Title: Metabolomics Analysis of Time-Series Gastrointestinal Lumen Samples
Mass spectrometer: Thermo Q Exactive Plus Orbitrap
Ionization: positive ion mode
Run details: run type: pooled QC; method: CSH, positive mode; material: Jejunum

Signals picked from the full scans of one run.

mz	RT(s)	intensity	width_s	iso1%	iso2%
198.177	3	2.3e5	3	-	-
135.102	4	4.6e5	3	-	-
139.123	5	6.1e5	4	-	-
135.102	6	5.0e5	2	-	-
125.987	7	2.5e5	3	-	-
214.031	8	4.3e5	4	-	-
125.987	10	2.4e5	5	-	-
198.177	11	2.4e5	9	-	-
214.100	13	8.8e5	5	-	-
214.150	13	3.8e5	3	7	-
214.035	13	4.5e5	4	-	-
125.987	16	2.3e5	5	-	-
139.124	20	6.1e5	16	-	-
214.146	21	4.3e5	4	-	-
225.210	22	7.7e5	2	-	-
522.205	23	1.2e6	3	22	-
183.087	23	9.5e5	1	-	-
180.087	23	8.5e5	2	-	-
198.098	23	8.0e5	2	-	-
163.061	23	6.8e5	2	-	-
147.077	23	6.5e5	1	-	-
239.226	23	6.4e5	2	-	-
271.076	23	6.1e5	2	-	-
145.050	23	6.1e5	2	-	-
211.194	23	4.5e5	2	-	-
342.141	23	3.6e5	2	-	-
166.054	23	3.2e5	1	-	-
127.039	23	3.0e5	2	-	-
227.207	23	2.8e5	2	-	-
177.055	23	2.2e5	2	-	-
241.223	23	2.0e5	2	-	-
276.145	23	1.1e6	2	-	-
498.291	23	1.1e6	2	-	-
182.082	23	1.0e6	3	-	-
516.301	23	9.9e5	2	-	-
328.140	23	7.3e5	2	-	-
236.169	23	6.8e5	2	-	-
480.280	23	6.3e5	2	-	-
439.144	23	6.2e5	2	-	-
215.140	23	5.9e5	5	-	-
166.073	23	5.6e5	1	-	-
464.285	23	5.4e5	2	-	-
314.172	23	5.2e5	1	-	-
224.114	23	4.5e5	2	-	-
172.134	23	3.3e5	2	-	-
528.301	23	2.9e5	2	-	-
316.139	23	2.9e5	2	-	-
163.040	23	2.8e5	2	-	-
154.123	23	2.7e5	2	-	-
436.344	23	2.7e5	5	-	-
214.071	23	2.5e5	7	-	-
258.099	23	2.5e5	3	-	-
279.135	23	2.3e5	3	-	-
260.162	23	2.3e5	2	-	-
264.145	23	2.1e5	2	-	-
335.096	23	2.0e5	2	-	-
213.192	23	1.8e5	2	-	-
369.119	23	1.8e5	4	-	-
230.103	23	1.8e5	2	-	-
206.102	23	1.7e5	3	-	-
213.125	24	9.6e5	3	-	-
347.096	24	8.7e5	2	-	-
317.086	24	7.5e5	2	-	-
629.366	24	6.8e5	1	-	-
423.066	24	6.1e5	2	-	-
381.081	24	6.1e5	2	-	-
392.134	24	5.7e5	2	-	-
391.103	24	5.0e5	2	-	-
412.211	24	4.6e5	3	16	69
355.103	24	3.5e5	2	-	-
350.255	24	2.5e5	4	-	-
269.114	24	2.5e5	3	-	-
289.092	24	2.2e5	2	-	-
187.108	24	2.2e5	3	-	-
165.055	24	2.2e5	3	-	-
425.063	24	2.1e5	2	-	-
346.178	24	2.0e5	2	-	-
316.113	24	1.2e6	1	-	-
189.074	24	8.3e5	2	-	-
287.075	24	7.0e5	2	-	-
275.111	24	6.9e5	2	-	-
246.096	24	5.6e5	2	-	-
259.080	24	4.9e5	2	-	-
301.091	24	4.6e5	2	-	-
187.070	24	3.9e5	2	-	-
296.171	24	3.9e5	2	-	-
434.193	24	3.4e5	1	-	-
185.065	24	3.4e5	2	-	-
252.086	24	2.7e5	2	-	-
141.139	24	1.8e5	9	-	-
241.205	25	9.7e5	2	34	-
158.965	25	7.8e5	1	-	-
176.067	25	7.8e5	1	-	-
231.085	25	7.2e5	2	-	-
433.095	25	6.9e5	1	-	-
219.028	25	5.0e5	2	-	-
144.103	25	4.9e5	3	-	-
164.129	25	4.7e5	2	-	-
218.152	25	3.8e5	3	-	-
160.134	25	3.6e5	2	-	-
157.084	25	3.4e5	4	-	-
221.043	25	3.2e5	2	-	-
293.160	25	3.2e5	2	-	-
254.162	25	2.9e5	4	-	-
150.113	25	2.8e5	3	-	-
409.185	25	2.3e5	4	-	-
343.185	25	2.2e5	2	-	-
476.309	25	2.1e5	2	-	-
251.138	25	1.7e5	2	-	-
429.176	25	1.5e5	2	-	-
146.093	25	1.2e6	2	-	-
256.177	25	1.1e6	4	9	-
229.156	25	1.1e6	4	-	-
152.023	25	1.0e6	2	-	-
188.071	25	9.0e5	5	-	-
300.203	25	7.3e5	4	-	-
120.081	25	5.5e5	5	-	-
230.119	25	5.4e5	2	-	-
139.051	25	5.4e5	2	-	-
146.118	25	5.3e5	2	-	-
307.070	25	5.0e5	2	-	-
245.101	25	4.9e5	2	-	-
208.155	25	4.8e5	2	-	-
344.230	25	4.5e5	4	-	-
121.040	25	4.4e5	2	-	-
283.176	25	4.2e5	4	-	-
277.106	25	3.9e5	2	-	-
204.103	25	3.8e5	1	-	-
158.118	25	3.8e5	5	-	-
134.118	25	3.7e5	2	-	-
305.159	25	3.6e5	2	-	-
199.108	25	3.4e5	2	-	-
388.256	25	3.2e5	5	-	-
231.172	25	3.0e5	5	-	-
140.071	25	3.0e5	2	-	-
432.282	25	2.9e5	4	-	-
266.140	25	2.6e5	2	-	-
196.098	25	2.4e5	2	-	-
192.124	25	2.3e5	3	-	-
216.103	25	2.1e5	2	-	-
247.116	25	2.1e5	2	-	-
208.098	25	2.0e5	5	-	-
153.066	25	1.9e5	3	-	-
222.114	25	1.7e5	4	-	-
174.053	25	1.2e6	3	-	-
212.150	25	1.1e6	3	-	-
240.182	25	8.6e5	4	-	-
261.113	25	7.5e5	2	-	-
124.076	25	6.3e5	3	-	-
196.156	25	6.0e5	4	-	-
122.097	25	3.7e5	4	-	-
156.043	25	3.6e5	2	-	-
185.129	25	3.3e5	4	-	-
190.145	25	3.0e5	3	-	-
133.086	25	2.9e5	4	-	-
138.092	25	2.7e5	4	-	-
176.071	25	2.5e5	4	-	-
150.092	25	2.3e5	3	-	-
179.119	25	2.2e5	2	-	-
123.056	25	1.9e5	4	-	-
177.113	25	1.7e5	3	-	-
170.082	25	1.7e5	2	-	-
174.150	25	1.6e5	2	-	-
206.140	25	1.6e5	3	-	-
214.081	26	7.4e5	13	-	-
175.120	26	4.9e5	4	-	-
200.075	26	4.5e5	4	-	-
249.159	26	7.7e5	3	-	-
560.266	26	5.2e5	3	35	-
225.111	26	3.9e5	2	-	-
244.098	26	2.9e5	4	-	-
475.327	26	2.8e5	4	-	-
188.108	26	2.0e5	3	-	-
226.143	26	1.7e5	3	-	-
215.126	27	8.8e5	3	-	-
181.073	27	5.6e5	4	-	-
385.196	27	5.4e5	2	-	-
283.153	27	4.7e5	2	-	-
352.234	27	4.7e5	3	-	-
224.127	27	4.4e5	2	-	-
184.134	27	4.3e5	3	-	-
286.203	27	3.9e5	3	-	-
285.111	27	3.4e5	2	-	-
350.207	27	2.7e5	2	-	-
581.369	27	2.7e5	2	-	-
301.164	27	2.6e5	2	-	-
317.159	27	2.5e5	2	-	-
536.327	27	2.5e5	2	-	-
496.312	27	2.4e5	3	-	-
265.190	27	2.3e5	2	-	-
310.213	27	2.3e5	2	-	-
399.201	27	2.2e5	2	-	-
133.329	27	2.2e5	2	-	-
371.181	27	2.1e5	2	-	-
285.132	27	2.1e5	2	-	-
267.122	27	2.1e5	2	-	-
223.095	27	2.1e5	2	-	-
299.148	27	2.1e5	2	-	-
203.140	27	2.1e5	4	-	-
155.107	27	2.0e5	4	-	-
